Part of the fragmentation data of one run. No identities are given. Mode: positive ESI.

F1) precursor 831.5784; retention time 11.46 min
{"m_z": [831.5786, 813.5679, 787.5525, 563.3022, 475.2499, 449.2316, 759.5513, 785.5776, 553.2796, 537.2867, 509.2917, 493.2639, 437.2685, 535.3093],
 "height": [100, 19, 12, 3, 3, 3, 3, 3, 2, 2, 1, 1, 1, 1]}

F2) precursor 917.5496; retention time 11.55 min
{"m_z": [623.2510, 563.2289, 641.2611, 639.2816, 579.2636, 607.2576, 547.2338, 517.2236, 621.2733, 591.2252, 535.2325, 638.2785, 503.2426, 606.2496],
 "height": [100, 61, 31, 23, 17, 17, 16, 14, 14, 12, 9, 6, 6, 6]}

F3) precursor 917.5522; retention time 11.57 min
{"m_z": [623.2487, 639.2833, 563.2269, 641.2639, 579.2628, 621.2717, 607.2572, 547.2336, 638.2745, 591.2239, 606.2499, 561.2501, 535.2332, 885.5399],
 "height": [100, 60, 52, 51, 36, 31, 30, 27, 17, 16, 13, 12, 11, 10]}

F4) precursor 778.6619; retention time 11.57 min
{"m_z": [778.6597, 236.1496, 514.4103, 500.3943, 496.4009, 144.1020, 482.3842, 162.1131, 592.5413, 91.9064, 760.5818, 197.0809],
 "height": [100, 79, 29, 16, 16, 11, 9, 4, 2, 2, 2, 2]}

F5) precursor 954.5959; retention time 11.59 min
{"m_z": [617.2612, 895.5585, 529.2482, 544.2318, 557.2396, 585.2345, 589.2661, 602.2371, 297.1600, 601.2298, 937.5732, 298.1679],
 "height": [100, 20, 12, 9, 8, 6, 5, 4, 3, 3, 2, 2]}

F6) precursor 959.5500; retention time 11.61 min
{"m_z": [959.5499, 545.2155, 681.2537, 599.2503, 563.2271, 649.2266, 605.2405, 577.2407, 589.2037, 502.2019, 527.2069, 517.2196, 587.2285, 519.2350],
 "height": [100, 54, 41, 13, 8, 7, 6, 5, 4, 4, 4, 3, 3, 3]}

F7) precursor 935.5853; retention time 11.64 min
{"m_z": [935.5883, 639.2808, 551.2661, 519.2392, 553.2828, 451.2490, 657.2812, 597.2655, 537.2469, 565.2411, 479.2439, 536.2395, 552.2701, 656.2870],
 "height": [100, 69, 48, 18, 17, 14, 12, 9, 9, 8, 8, 7, 6, 6]}

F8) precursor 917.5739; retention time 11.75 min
{"m_z": [621.2714, 639.2824, 561.2495, 589.2446, 623.2481, 899.5704, 641.2631, 917.5707, 500.2211, 530.2321, 545.2535, 519.2380, 565.2452, 574.2210],
 "height": [100, 42, 39, 33, 20, 14, 13, 12, 12, 10, 10, 7, 6, 5]}

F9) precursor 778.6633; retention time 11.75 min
{"m_z": [778.6606, 236.1495, 514.4117, 500.3947, 496.3986, 482.3840, 144.1017, 162.1132, 688.2199, 514.8679, 252.1428],
 "height": [100, 76, 26, 22, 14, 11, 9, 4, 2, 2, 2]}

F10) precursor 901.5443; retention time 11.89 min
{"m_z": [625.2661, 565.2449, 624.2578, 581.2413, 521.2199, 857.5197, 492.2155, 901.5408, 491.2091, 479.2080, 97.1012],
 "height": [100, 49, 12, 7, 6, 3, 3, 3, 3, 3, 2]}

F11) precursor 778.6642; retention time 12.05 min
{"m_z": [778.6544, 236.1495, 514.4102, 500.3947, 144.1020, 482.3849, 496.3996, 162.1128, 95.0856, 710.5279, 85.0283, 91.9045],
 "height": [100, 85, 26, 23, 15, 14, 14, 4, 2, 2, 2, 2]}

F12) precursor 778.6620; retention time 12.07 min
{"m_z": [778.6600, 236.1495, 514.4101, 500.3950, 482.3838, 496.3992, 144.1021, 162.1130, 81.0702],
 "height": [100, 91, 26, 24, 13, 13, 13, 4, 2]}

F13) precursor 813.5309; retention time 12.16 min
{"m_z": [813.5305, 609.3433, 591.3336, 608.3370, 565.3201, 521.2921, 563.3372, 535.3006, 477.2658, 91.9038, 581.3524, 593.3121, 537.3203, 795.5170],
 "height": [100, 58, 40, 25, 19, 10, 8, 4, 3, 3, 3, 3, 3, 3]}

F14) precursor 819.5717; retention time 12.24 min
{"m_z": [819.5739, 801.5667, 775.5532, 537.3010, 541.2498, 773.5644, 540.2642, 747.5562, 643.5289, 791.5750, 563.3006, 577.3195, 489.2585, 543.1008],
 "height": [100, 16, 10, 4, 3, 2, 2, 2, 1, 1, 1, 1, 1, 1]}

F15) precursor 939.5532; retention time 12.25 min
{"m_z": [556.1953, 629.2247, 661.2607, 871.6101, 939.5572, 552.2129, 497.1832, 567.2370, 617.2753, 611.2281, 569.2042, 585.2462, 643.2606, 602.2501],
 "height": [100, 72, 30, 21, 20, 16, 16, 10, 9, 9, 6, 5, 5, 4]}

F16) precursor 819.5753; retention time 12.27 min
{"m_z": [819.5759, 801.5660, 775.5538, 537.2972, 773.5736, 463.2484, 577.3189, 747.5591, 551.3012, 541.2595, 489.2661, 539.2637, 91.9063, 791.5904],
 "height": [100, 15, 11, 3, 3, 2, 2, 2, 2, 1, 1, 1, 1, 1]}

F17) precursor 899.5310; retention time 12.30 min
{"m_z": [563.2292, 623.2505, 581.2397, 521.2186, 899.5283, 622.2420, 857.5187, 489.1916, 81.0690, 491.2074, 83.0846, 490.2003, 97.1001],
 "height": [100, 65, 15, 14, 9, 9, 4, 3, 3, 3, 3, 2, 2]}

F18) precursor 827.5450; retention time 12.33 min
{"m_z": [550.2575, 827.5436, 551.2638, 535.2340, 477.2285, 536.2373, 549.2498, 478.2326, 435.2182, 508.2469, 493.2238, 591.2963],
 "height": [100, 31, 29, 28, 16, 9, 7, 5, 5, 5, 2, 2]}

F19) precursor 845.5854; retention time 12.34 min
{"m_z": [845.5880, 568.2631, 569.2668, 567.2565, 827.5826, 524.2377, 525.2419, 801.5676, 482.2268, 523.2401, 577.3206, 463.2526, 483.2325, 551.3065],
 "height": [100, 41, 34, 16, 14, 11, 9, 9, 4, 3, 3, 3, 3, 3]}

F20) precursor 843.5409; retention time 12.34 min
{"m_z": [567.2605, 843.5396, 523.2339, 566.2526, 481.2238, 495.2395, 493.2227, 539.2649, 479.2047, 525.2488, 549.2493, 451.2110, 799.5153],
 "height": [100, 48, 26, 23, 8, 4, 4, 4, 3, 3, 3, 2, 2]}

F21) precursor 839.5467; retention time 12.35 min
{"m_z": [567.2966, 839.5425, 566.2889, 549.2863, 523.2697, 479.2434, 493.2606, 521.2930, 495.2768, 461.2335, 435.2191, 539.2937, 81.0699, 537.2800],
 "height": [100, 98, 47, 45, 30, 17, 10, 10, 6, 5, 3, 3, 3, 2]}

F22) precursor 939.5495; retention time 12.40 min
{"m_z": [556.1959, 629.2257, 871.6117, 661.2535, 497.1811, 574.2433, 569.2047, 573.2369, 597.1992, 469.1877, 552.2114, 524.1719, 496.1726],
 "height": [100, 86, 38, 17, 17, 17, 9, 5, 3, 3, 3, 3, 3]}

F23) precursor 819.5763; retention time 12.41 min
{"m_z": [819.5775, 801.5698, 775.5566, 773.5716, 577.3192, 463.2460, 91.9036, 540.2675, 475.2456, 537.3000, 298.0723, 165.1244, 117.1597, 107.0164],
 "height": [100, 17, 11, 3, 3, 2, 2, 2, 2, 1, 1, 1, 1, 1]}

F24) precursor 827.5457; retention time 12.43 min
{"m_z": [550.2573, 827.5428, 549.2501, 551.2620, 535.2333, 536.2375, 477.2280, 478.2318, 548.2400, 521.2563, 435.2155, 508.2450, 447.2228, 436.2233],
 "height": [100, 95, 67, 42, 32, 27, 24, 15, 10, 10, 6, 6, 4, 3]}

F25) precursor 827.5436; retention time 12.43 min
{"m_z": [827.5431, 550.2578, 549.2501, 551.2620, 535.2332, 536.2390, 477.2296, 548.2431, 478.2345, 521.2540, 508.2469, 449.2328, 447.2197, 435.2156],
 "height": [100, 93, 91, 43, 31, 21, 20, 14, 9, 9, 7, 5, 4, 4]}

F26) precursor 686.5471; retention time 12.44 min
{"m_z": [686.5436, 444.3200, 236.1492, 91.9046, 237.1534],
 "height": [100, 52, 2, 2, 1]}

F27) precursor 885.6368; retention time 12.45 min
{"m_z": [885.6286, 547.2341, 607.2566, 593.2775, 533.2592, 606.2491, 643.4006, 723.5804, 753.5543, 91.9018, 519.2398, 473.1954, 91.9067, 339.7138],
 "height": [100, 25, 18, 6, 5, 4, 2, 2, 1, 1, 1, 1, 1, 1]}

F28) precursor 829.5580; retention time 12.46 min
{"m_z": [829.5614, 552.2728, 553.2797, 479.2447, 742.5347, 523.2357, 535.2690, 551.2586, 510.2624, 480.2495, 517.2608, 461.2330, 550.2529, 481.2222],
 "height": [100, 86, 32, 20, 13, 12, 11, 9, 8, 7, 7, 6, 6, 5]}

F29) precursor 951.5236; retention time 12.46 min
{"m_z": [567.2006, 675.2419, 951.5347, 643.2146, 524.1794, 673.2812, 91.9070, 673.1843, 672.1855, 91.9019, 899.9095, 611.1882, 225.0456],
 "height": [100, 50, 33, 26, 10, 5, 4, 3, 3, 2, 2, 2, 2]}

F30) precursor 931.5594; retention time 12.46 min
{"m_z": [637.2667, 577.2447, 655.2782, 931.5529, 605.2398, 623.2429, 654.2624, 563.2240, 863.4883, 561.2494, 531.2397, 622.2374, 562.2148, 621.2320],
 "height": [100, 61, 56, 24, 18, 10, 9, 8, 8, 8, 7, 7, 6, 6]}

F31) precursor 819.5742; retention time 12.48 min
{"m_z": [819.5774, 801.5683, 775.5536, 773.5732, 449.2348, 537.2891, 541.2715, 563.3024, 540.2650, 751.5939, 408.0141, 415.7840, 780.9572, 352.0429],
 "height": [100, 16, 12, 4, 3, 3, 2, 2, 2, 2, 2, 2, 1, 1]}

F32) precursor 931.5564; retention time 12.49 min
{"m_z": [637.2669, 655.2785, 577.2452, 931.5566, 605.2377, 549.2498, 561.2471, 863.4869, 531.2407, 595.2578, 81.0702, 83.0856, 913.5691, 519.2414],
 "height": [100, 59, 46, 28, 10, 9, 9, 8, 7, 6, 5, 5, 4, 4]}

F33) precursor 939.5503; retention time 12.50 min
{"m_z": [556.1956, 629.2255, 497.1830, 661.2567, 871.6149, 569.1995, 587.2158, 524.1693, 597.2128, 574.2041, 91.9040, 496.1761],
 "height": [100, 76, 13, 13, 11, 6, 5, 3, 3, 2, 2, 2]}

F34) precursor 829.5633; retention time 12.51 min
{"m_z": [829.5613, 552.2733, 553.2798, 742.5318, 535.2717, 551.2575, 761.5124, 479.2403, 461.2317, 517.2596, 550.2517, 523.2346, 480.2482, 549.2467],
 "height": [100, 36, 19, 15, 10, 8, 8, 7, 6, 5, 5, 4, 4, 4]}

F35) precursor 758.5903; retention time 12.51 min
{"m_z": [671.5228, 758.5911, 684.5530, 184.0738, 113.0597, 389.2657, 699.5696, 85.0287, 417.2983, 81.0702, 91.9071, 91.9025, 367.2862],
 "height": [100, 62, 19, 10, 6, 5, 5, 4, 3, 3, 2, 2, 2]}

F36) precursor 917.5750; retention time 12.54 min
{"m_z": [639.2814, 917.5718, 551.2664, 621.2695, 519.2397, 536.2413, 451.2529, 537.2496, 565.2463, 638.2752, 608.2630, 641.2606, 463.2120, 475.2131],
 "height": [100, 64, 59, 24, 20, 18, 14, 13, 13, 11, 9, 8, 8, 7]}

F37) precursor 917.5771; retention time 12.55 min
{"m_z": [639.2819, 551.2656, 917.5748, 621.2731, 519.2405, 536.2408, 638.2714, 565.2482, 451.2468, 503.2428, 537.2483, 608.2610, 641.2631, 463.2138],
 "height": [100, 62, 51, 22, 22, 16, 14, 13, 12, 8, 8, 8, 7, 7]}

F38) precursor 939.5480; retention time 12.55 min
{"m_z": [556.1956, 629.2249, 497.1810, 661.2594, 569.2040, 587.2173, 871.6104, 597.2018, 524.1691, 643.2713, 574.2062, 497.1152],
 "height": [100, 71, 15, 11, 7, 3, 3, 3, 3, 3, 2, 2]}

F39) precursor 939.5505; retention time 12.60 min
{"m_z": [556.1951, 629.2250, 497.1833, 661.2615, 569.2041, 939.5580, 587.2172, 643.2681, 597.2122],
 "height": [100, 66, 15, 9, 7, 6, 4, 3, 2]}

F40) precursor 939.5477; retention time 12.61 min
{"m_z": [556.1959, 629.2246, 497.1822, 661.2596, 569.2009, 524.1690, 643.2742, 597.2028, 602.2272],
 "height": [100, 70, 14, 10, 6, 4, 4, 4, 2]}

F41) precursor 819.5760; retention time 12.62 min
{"m_z": [819.5775, 801.5685, 775.5544, 563.3032, 537.2836, 791.5838, 773.5774, 493.2618, 481.2973, 747.5560, 475.2507, 91.9066, 449.2318, 437.2694],
 "height": [100, 14, 10, 2, 2, 2, 2, 2, 2, 1, 1, 1, 1, 1]}

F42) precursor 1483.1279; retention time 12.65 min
{"m_z": [780.5677, 779.5649, 726.5582, 725.5546, 497.3086, 523.3229, 498.3116, 85.0284, 524.3279, 97.0286, 91.0392, 647.5525, 871.1938, 626.8763],
 "height": [100, 90, 76, 69, 20, 10, 7, 4, 4, 3, 3, 3, 3, 2]}

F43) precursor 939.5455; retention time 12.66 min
{"m_z": [556.1951, 629.2250, 602.2324, 601.2299, 526.2169, 497.1812, 525.2134, 661.2564, 513.1771, 514.1782, 555.1873, 569.2022, 574.2462, 587.2100],
 "height": [100, 88, 62, 32, 17, 15, 14, 13, 8, 8, 7, 7, 6, 6]}

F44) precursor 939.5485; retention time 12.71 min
{"m_z": [556.1956, 629.2249, 602.2333, 601.2308, 661.2585, 497.1824, 526.2162, 525.2153, 569.2040, 543.2258, 567.2344, 643.2804, 574.2410, 587.2173],
 "height": [100, 77, 36, 19, 17, 16, 9, 7, 7, 4, 4, 4, 4, 3]}

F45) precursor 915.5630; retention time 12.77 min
{"m_z": [579.2606, 639.2819, 915.5631, 638.2739, 521.2186, 581.2399, 607.2552, 623.2504, 505.2235, 857.5218, 506.2316, 565.2449, 507.2403, 537.2499],
 "height": [100, 95, 52, 24, 22, 12, 10, 5, 5, 4, 4, 3, 3, 3]}

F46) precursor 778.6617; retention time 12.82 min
{"m_z": [778.6582, 236.1496, 514.4111, 500.3954, 482.3832, 496.4022, 144.1022, 162.1124, 691.4958, 760.6212, 460.4062, 91.9025],
 "height": [100, 77, 27, 24, 14, 12, 11, 5, 3, 2, 2, 2]}

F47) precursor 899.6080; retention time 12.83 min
{"m_z": [899.6090, 767.5648, 591.5325, 793.0500, 219.2660],
 "height": [100, 97, 20, 2, 2]}

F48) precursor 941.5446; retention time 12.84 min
{"m_z": [558.1969, 527.2058, 941.5393, 631.2249, 557.2004, 581.2402, 630.2248, 559.2320, 881.5266, 556.1964, 663.2490, 499.1811, 498.1818, 859.5361],
 "height": [100, 97, 80, 78, 57, 50, 39, 38, 20, 19, 14, 11, 10, 9]}

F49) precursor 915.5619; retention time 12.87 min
{"m_z": [639.2817, 579.2609, 915.5664, 638.2768, 521.2189, 581.2411, 607.2561, 91.9058, 531.2396, 506.2310, 505.2266, 875.6954, 656.1871, 306.0535],
 "height": [100, 99, 48, 20, 18, 14, 12, 9, 9, 7, 6, 5, 5, 4]}

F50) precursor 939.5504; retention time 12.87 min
{"m_z": [556.1959, 629.2255, 497.1817, 661.2584, 569.2064, 537.2271, 587.2157, 597.2072, 643.2784, 524.1699],
 "height": [100, 75, 14, 10, 5, 4, 3, 3, 3, 2]}

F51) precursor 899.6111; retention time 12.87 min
{"m_z": [767.5657, 591.5321, 605.2402, 91.9027, 545.2200, 331.0657, 657.4139, 335.0956, 567.7016, 787.3275, 803.9078, 633.5477, 91.9076, 737.5878],
 "height": [100, 23, 5, 4, 4, 4, 3, 3, 3, 3, 3, 3, 3, 3]}

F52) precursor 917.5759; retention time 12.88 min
{"m_z": [639.2814, 917.5670, 579.2617, 503.2437, 565.2478, 551.2690, 621.2779, 521.2528, 580.2661, 607.2554, 552.2747, 885.5426, 641.2635, 465.2290],
 "height": [100, 68, 50, 43, 37, 29, 26, 16, 15, 14, 14, 12, 12, 11]}

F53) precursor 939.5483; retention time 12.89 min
{"m_z": [556.1961, 629.2250, 497.1827, 661.2639, 569.2015, 643.2759, 537.2250, 574.2079, 524.1710, 587.2222, 91.9021, 597.2052],
 "height": [100, 71, 16, 10, 7, 6, 5, 4, 3, 3, 2, 2]}

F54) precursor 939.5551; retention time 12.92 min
{"m_z": [556.1962, 629.2255, 497.1844, 661.2524, 569.2015, 537.2252, 643.2729, 597.2078, 524.1693, 574.2034, 718.7417, 247.1690],
 "height": [100, 83, 12, 10, 6, 5, 4, 4, 3, 3, 2, 2]}

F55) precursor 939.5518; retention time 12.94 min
{"m_z": [556.1964, 629.2249, 497.1812, 661.2720, 537.2269, 569.2059, 643.2760, 524.1638, 574.2076, 597.2137, 91.9059, 587.2166, 91.9011, 543.2225],
 "height": [100, 82, 16, 12, 9, 6, 6, 4, 4, 4, 3, 3, 3, 3]}

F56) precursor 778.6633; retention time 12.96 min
{"m_z": [778.6578, 236.1497, 500.3955, 514.4123, 710.5625, 496.4018, 144.1020, 482.3848, 760.6091, 162.1127, 91.9043, 691.4920, 113.0600],
 "height": [100, 79, 26, 25, 14, 12, 12, 10, 4, 3, 2, 2, 2]}

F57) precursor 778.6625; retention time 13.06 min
{"m_z": [778.6573, 236.1496, 500.3951, 514.4116, 144.1020, 482.3848, 496.4008, 760.6122, 691.4946, 162.1128, 710.5656, 95.0857, 100.1121, 500.4633],
 "height": [100, 77, 23, 21, 13, 11, 11, 3, 3, 3, 2, 2, 2, 2]}

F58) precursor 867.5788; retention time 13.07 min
{"m_z": [867.5788, 595.3287, 577.3179, 594.3208, 551.3022, 507.2766, 549.3237, 521.2929, 523.3069, 463.2476, 567.3336, 489.2646, 579.2964, 565.2830],
 "height": [100, 87, 50, 43, 35, 16, 10, 9, 8, 4, 3, 3, 3, 3]}

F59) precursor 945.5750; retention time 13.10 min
{"m_z": [637.2667, 577.2452, 669.2932, 609.2717, 605.2392, 561.2509, 531.2399, 549.2504, 505.2260, 945.5693, 587.2306, 668.2830, 595.2560, 81.0704],
 "height": [100, 57, 36, 30, 15, 8, 7, 5, 4, 4, 3, 3, 3, 3]}

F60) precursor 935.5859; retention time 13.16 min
{"m_z": [935.5886, 657.2935, 543.2247, 597.2721, 557.2384, 91.9059, 470.1951, 639.2824, 629.3034, 570.2502, 625.2704, 542.2164, 558.2408, 511.1993],
 "height": [100, 67, 16, 6, 5, 4, 4, 4, 3, 3, 3, 3, 3, 3]}

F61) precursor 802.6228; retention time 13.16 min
{"m_z": [802.6221, 715.5511, 681.5444, 140.0683, 417.2981, 740.6176, 728.6094, 685.5387, 91.9044, 743.5467, 236.1502, 699.5574, 377.3050, 784.6095],
 "height": [100, 85, 77, 52, 21, 10, 9, 8, 7, 7, 6, 5, 5, 4]}

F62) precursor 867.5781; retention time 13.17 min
{"m_z": [867.5773, 595.3291, 577.3187, 594.3209, 551.3014, 507.2764, 521.2913, 549.3210, 91.9045, 81.0702, 567.3340, 477.2689, 463.2495, 523.3157],
 "height": [100, 70, 45, 37, 29, 13, 9, 5, 5, 4, 4, 4, 3, 3]}

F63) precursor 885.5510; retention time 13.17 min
{"m_z": [549.2502, 609.2711, 885.5387, 608.2638, 475.2122, 507.2390, 476.2212, 567.2596, 607.2524, 477.2291, 535.2347, 547.2318, 531.2385],
 "height": [100, 89, 41, 26, 9, 8, 6, 5, 5, 4, 2, 2, 2]}

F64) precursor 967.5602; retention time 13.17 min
{"m_z": [583.2321, 691.2758, 689.3172, 899.6438, 659.2468, 543.2233, 657.2908, 91.9034, 525.1930, 524.1781, 671.3022, 544.2267, 627.2289, 787.3531],
 "height": [100, 38, 18, 18, 17, 11, 8, 4, 4, 3, 3, 3, 3, 2]}

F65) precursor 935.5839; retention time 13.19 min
{"m_z": [935.5879, 657.2919, 543.2259, 597.2709, 625.2669, 470.1950, 639.2776, 642.2692, 557.2390, 551.2698, 483.2013, 915.1262, 583.2437, 185.1087],
 "height": [100, 66, 15, 7, 5, 5, 4, 4, 3, 3, 3, 3, 3, 3]}

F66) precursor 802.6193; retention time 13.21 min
{"m_z": [802.6219, 715.5522, 681.5429, 140.0683, 417.2977, 740.6201, 699.5549, 743.5331, 433.2906, 681.6584, 685.5335, 113.0599, 104.1067, 85.0290],
 "height": [100, 84, 84, 56, 24, 9, 9, 6, 6, 6, 5, 4, 4, 3]}

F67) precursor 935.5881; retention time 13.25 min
{"m_z": [935.5889, 657.2930, 543.2253, 557.2402, 470.1956, 639.2819, 551.2681, 642.2675, 597.2739, 625.2692, 629.2947, 570.2471, 91.9053, 511.2017],
 "height": [100, 52, 11, 7, 6, 6, 6, 5, 5, 5, 4, 3, 3, 3]}

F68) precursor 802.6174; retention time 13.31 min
{"m_z": [802.6218, 681.5443, 715.5519, 140.0683, 417.2993, 699.5519, 740.6146, 685.5387, 743.5410, 91.9046, 113.0601, 728.6108, 85.0286, 660.9502],
 "height": [100, 89, 79, 63, 28, 10, 8, 7, 6, 6, 5, 5, 4, 4]}

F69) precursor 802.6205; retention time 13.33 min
{"m_z": [802.6216, 681.5440, 715.5522, 140.0684, 417.2977, 740.6155, 699.5493, 685.5362, 743.5521, 81.0702, 236.1496, 433.2914, 728.6183, 91.9057],
 "height": [100, 77, 70, 55, 26, 13, 7, 7, 6, 6, 5, 5, 5, 4]}

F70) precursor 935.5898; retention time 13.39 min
{"m_z": [935.5886, 657.2917, 639.2713, 551.2653, 557.2413, 597.2689, 543.2263, 642.2670, 91.9033, 657.1905, 470.1981, 625.2672, 570.2449, 536.2438],
 "height": [100, 40, 11, 9, 5, 5, 5, 4, 4, 4, 3, 3, 3, 3]}

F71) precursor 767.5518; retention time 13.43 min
{"m_z": [767.5494, 591.5328, 236.1497, 237.1532, 502.4053, 501.3986, 144.1024, 503.4120, 485.4035, 483.3856, 484.3904, 238.1557, 500.3934, 91.9040],
 "height": [100, 25, 20, 9, 6, 6, 4, 4, 3, 3, 3, 2, 2, 2]}

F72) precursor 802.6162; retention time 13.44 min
{"m_z": [681.5441, 802.6218, 140.0684, 715.5497, 417.2979, 740.6146, 743.5391, 685.5408, 377.3063, 699.5592, 236.1508, 445.4489, 104.1076, 629.6586],
 "height": [100, 98, 66, 60, 26, 12, 6, 6, 6, 6, 5, 4, 4, 4]}

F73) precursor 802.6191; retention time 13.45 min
{"m_z": [681.5434, 802.6198, 140.0684, 715.5585, 417.2989, 740.6172, 699.5524, 728.6057, 743.5455, 685.5403, 714.5781, 377.3046, 320.9496, 95.0856],
 "height": [100, 98, 62, 42, 28, 7, 6, 5, 5, 4, 3, 3, 3, 3]}

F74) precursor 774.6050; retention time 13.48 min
{"m_z": [687.5533, 653.5106, 140.0685, 700.5864, 417.3002, 113.0602, 236.1495, 389.2668, 712.5863, 395.3224, 715.5285, 274.8058, 231.9065, 93.8701],
 "height": [100, 41, 25, 20, 12, 9, 8, 3, 3, 3, 3, 3, 3, 3]}

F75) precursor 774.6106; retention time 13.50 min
{"m_z": [774.6176, 687.5542, 653.5129, 140.0682, 700.5853, 417.2975, 236.1506, 712.5852, 389.2670, 113.0599, 85.0285, 687.4128, 488.3958, 671.5519],
 "height": [100, 96, 34, 28, 20, 9, 7, 6, 5, 5, 5, 4, 4, 3]}

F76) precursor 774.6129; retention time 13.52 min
{"m_z": [774.6146, 687.5541, 653.5113, 140.0685, 700.5850, 417.2967, 113.0598, 236.1492, 91.9023, 85.0288, 508.6690, 657.5066, 609.4425, 352.4085],
 "height": [100, 96, 46, 28, 17, 9, 7, 6, 5, 4, 4, 3, 3, 3]}

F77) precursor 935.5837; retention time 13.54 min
{"m_z": [935.5898, 657.2945, 659.2463, 551.2076, 557.2382, 470.1935, 583.2468, 585.2749, 570.2476, 543.2203, 625.2700, 508.1901, 401.0827, 727.7451],
 "height": [100, 30, 30, 26, 9, 8, 6, 6, 5, 5, 5, 4, 4, 4]}

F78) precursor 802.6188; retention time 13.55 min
{"m_z": [681.5433, 802.6207, 140.0683, 715.5573, 417.2989, 740.6151, 685.5393, 377.3058, 699.5529, 91.9058, 399.2873, 122.0578, 728.6091, 714.5734],
 "height": [100, 82, 72, 45, 27, 10, 8, 6, 5, 4, 3, 3, 3, 3]}

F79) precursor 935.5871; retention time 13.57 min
{"m_z": [935.5886, 551.2051, 657.2944, 659.2464, 557.2389, 470.1938, 583.2431, 607.3987, 570.2412, 492.2999, 924.2822, 433.4016, 88.8992, 185.1073],
 "height": [100, 33, 31, 19, 8, 7, 4, 4, 4, 4, 4, 3, 3, 3]}

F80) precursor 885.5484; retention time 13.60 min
{"m_z": [609.2717, 549.2502, 608.2640, 885.5355, 475.2129, 507.2403, 476.2208, 567.2598, 533.2532, 549.1655, 477.2272, 607.2523],
 "height": [100, 52, 17, 13, 8, 3, 3, 3, 3, 3, 3, 2]}

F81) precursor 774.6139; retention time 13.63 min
{"m_z": [774.6168, 687.5544, 653.5123, 140.0685, 700.5834, 417.3004, 236.1503, 113.0603, 389.2695, 712.5836, 748.3699, 271.9838, 144.1022, 377.3102],
 "height": [100, 80, 43, 26, 21, 8, 7, 6, 6, 5, 4, 3, 3, 3]}

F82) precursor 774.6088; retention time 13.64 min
{"m_z": [774.6191, 687.5548, 653.5117, 140.0683, 700.5927, 417.2991, 712.5885, 236.1504, 405.2962, 113.0600, 91.9060, 482.1524, 328.8365, 585.5012],
 "height": [100, 89, 43, 23, 19, 12, 6, 6, 5, 4, 4, 3, 3, 3]}

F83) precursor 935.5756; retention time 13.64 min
{"m_z": [935.5869, 551.2065, 657.2941, 659.2488, 625.2675, 627.2234, 470.1954, 557.2384, 508.1913, 642.2691, 570.2463, 609.2347, 801.6518, 126.8413],
 "height": [100, 75, 44, 21, 12, 12, 8, 8, 4, 4, 4, 4, 4, 3]}

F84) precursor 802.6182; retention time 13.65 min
{"m_z": [681.5433, 802.6199, 140.0684, 715.5596, 417.2984, 740.6250, 685.5386, 377.3071, 699.5467, 122.0575, 114.0888, 728.6075, 91.9062, 327.2896],
 "height": [100, 74, 65, 36, 22, 11, 8, 6, 4, 4, 3, 3, 3, 2]}

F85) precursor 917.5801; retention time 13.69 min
{"m_z": [579.2593, 639.2819, 607.2550, 503.2453, 885.5580, 565.2425, 638.2738, 552.2722, 547.2287, 606.2472, 465.2265, 91.9061, 521.2433, 537.2307],
 "height": [100, 100, 55, 50, 31, 29, 16, 15, 14, 14, 13, 10, 9, 8]}

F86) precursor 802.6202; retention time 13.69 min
{"m_z": [681.5435, 802.6217, 140.0684, 715.5547, 417.2982, 740.6171, 685.5370, 377.3034, 699.5612, 184.0742, 146.9819, 86.0967, 619.4702, 399.2868],
 "height": [100, 69, 67, 30, 25, 10, 8, 6, 5, 4, 3, 3, 3, 3]}

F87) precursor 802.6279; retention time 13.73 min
{"m_z": [681.5439, 802.6256, 140.0683, 715.5443, 417.2966, 740.6140, 184.0733, 619.4724, 146.9820, 734.4747, 685.5339, 91.9055, 377.3062, 541.1061],
 "height": [100, 73, 70, 40, 32, 15, 15, 14, 13, 9, 7, 7, 6, 5]}

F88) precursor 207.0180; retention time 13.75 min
{"m_z": [115.9642, 133.9748, 184.0018, 165.9913, 156.9909, 116.9720, 165.1139, 207.0173],
 "height": [100, 37, 16, 10, 9, 6, 3, 2]}

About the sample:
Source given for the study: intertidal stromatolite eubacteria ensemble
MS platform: Q Exactive
Preparation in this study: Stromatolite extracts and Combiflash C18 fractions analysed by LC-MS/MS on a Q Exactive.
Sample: setting: intertidal pool; material: stromatolite; flag: 10
Dataset: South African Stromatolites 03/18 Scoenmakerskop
